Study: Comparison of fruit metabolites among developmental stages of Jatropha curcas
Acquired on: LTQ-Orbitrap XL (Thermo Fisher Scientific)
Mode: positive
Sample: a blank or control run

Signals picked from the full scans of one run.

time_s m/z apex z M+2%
1819 577.551 1.5e4 - -
1820 102.093 4.7e4 - -
1820 810.446 2.0e4 - -
1820 810.891 1.5e4 - -
1822 1081.555 1.4e4 - -
1824 577.426 1.7e4 - -
1826 216.196 5.5e4 - -
1826 415.699 4.1e4 - -
1826 541.948 3.7e4 - -
1826 411.454 2.5e4 - -
1826 199.156 1.8e4 - -
1826 257.222 1.6e4 - -
1830 226.159 1.5e4 - -
1832 419.315 1.4e4 - -
1834 145.122 2.2e4 - -
1834 151.035 2.0e4 - -
1834 548.269 1.6e4 - -
1835 219.195 1.9e4 - -
1837 810.389 2.3e4 - -
1837 378.024 2.1e4 - -
1837 609.262 1.8e4 - -
1837 265.104 1.4e4 - -
1839 810.947 1.5e4 - -
1839 577.797 1.5e4 - -
1841 145.035 3.3e4 - -
1841 1081.220 1.4e4 - -
1845 411.951 4.5e4 - -
1845 378.044 3.9e4 - -
1845 547.935 1.7e4 - -
1845 235.163 1.4e4 - -
1849 470.357 2.3e4 - -
1849 577.728 1.7e4 - -
1852 188.130 1.6e4 - -
1858 307.989 2.5e4 - -
1858 573.303 2.2e4 - -
1860 235.170 3.6e4 - -
1860 416.953 1.5e4 - -
1864 555.293 2.4e4 - -
1864 578.311 2.0e4 - -
1864 236.188 1.9e4 - -
